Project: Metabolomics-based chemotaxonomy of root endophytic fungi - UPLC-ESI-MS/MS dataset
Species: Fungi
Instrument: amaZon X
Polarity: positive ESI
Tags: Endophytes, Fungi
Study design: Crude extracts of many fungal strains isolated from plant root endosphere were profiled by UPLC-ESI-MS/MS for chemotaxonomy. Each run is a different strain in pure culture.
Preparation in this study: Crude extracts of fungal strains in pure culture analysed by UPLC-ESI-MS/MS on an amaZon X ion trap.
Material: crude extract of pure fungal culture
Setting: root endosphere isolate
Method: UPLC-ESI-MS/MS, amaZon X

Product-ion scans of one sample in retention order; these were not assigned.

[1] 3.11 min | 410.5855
Strong | 283.161 / 190.043 / 381.996
Medium | 383.031 / 162.080 / 284.150 / 289.114
Weak | 384.052 / 134.097 / 191.055 / 163.088 / 381.005 / 289.692 / 290.065 / 346.999 / 378.998 / 380.102 / 364.079

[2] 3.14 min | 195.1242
Strong | 177.062 / 133.130 / 175.826 / 164.959 / 149.022
Medium | 107.076 / 175.077 / 184.961 / 154.960 / 117.034 / 151.084 / 176.126 / 147.958 / 134.044 / 129.084 / 118.052

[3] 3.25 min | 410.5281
Strong | 283.168 / 190.066
Medium | 162.110 / 289.073 / 284.132
Weak | 288.703 / 134.131 / 381.994 / 383.021 / 163.024 / 191.091 / 288.208 / 144.093 / 384.058 / 379.241 / 290.036 / 312.042 / 156.113 / 368.020 / 362.842

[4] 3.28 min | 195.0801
Strong | 139.064 / 175.947 / 175.105 / 164.921 / 135.022 / 148.022
Medium | 147.084 / 117.117 / 124.053 / 165.179 / 173.897 / 131.115 / 176.803 / 149.022
Weak | 160.927

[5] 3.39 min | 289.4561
Strong | 261.153 / 134.085
Medium | 271.091 / 202.148 / 230.156 / 270.104 / 158.964 / 141.056
Weak | 253.041 / 266.947 / 198.101 / 243.024 / 149.042 / 190.999 / 186.070 / 285.212 / 285.884 / 202.957 / 251.252 / 213.209 / 258.090 / 261.979

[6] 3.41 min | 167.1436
Strong | 113.058 / 139.080 / 121.107 / 137.069
Medium | 148.969 / 114.021 / 143.037 / 104.080 / 107.022 / 156.991 / 124.991
Weak | 129.021

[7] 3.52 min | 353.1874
Strong | 238.051 / 335.064
Medium | 223.030 / 293.014 / 336.025 / 239.024
Weak | 208.092 / 149.106 / 206.037 / 307.026 / 148.032 / 219.029 / 233.015 / 224.011 / 292.680 / 294.049 / 320.965 / 175.944 / 237.086 / 178.085 / 323.121 / 333.022

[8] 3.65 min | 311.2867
Strong | 275.035 / 293.024
Medium | 276.063 / 294.025
Weak | 166.996 / 257.077 / 247.117

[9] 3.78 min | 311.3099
Strong | 275.041 / 293.025
Medium | 177.013 / 145.074
Weak | 276.036 / 188.046 / 167.014 / 283.114 / 294.017 / 260.093 / 257.021 / 135.074 / 291.933 / 264.012 / 266.048 / 292.239 / 291.012 / 267.069 / 192.993 / 195.081 / 117.145 / 192.007

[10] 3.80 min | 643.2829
Strong | 599.013 / 597.750 / 625.240 / 538.112 / 624.924 / 595.715 / 596.638 / 606.075 / 635.557 / 569.973 / 607.959 / 537.553 / 626.052 / 612.029 / 624.374 / 562.995 / 582.002 / 364.993 / 551.885 / 580.833 / 602.384 / 598.147

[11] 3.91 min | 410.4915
Strong | 283.147 / 190.067
Medium | 162.094 / 289.084 / 284.131 / 361.917 / 394.088
Weak | 134.137 / 191.056 / 375.984 / 290.108 / 391.019 / 382.034 / 382.981 / 163.095 / 392.963 / 379.866 / 358.005 / 391.967 / 315.074 / 379.255 / 365.035

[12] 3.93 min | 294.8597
Strong | 186.062 / 275.085
Medium | 277.011 / 116.062 / 187.076
Weak | 276.052 / 167.011 / 148.092 / 235.031 / 245.054 / 188.083
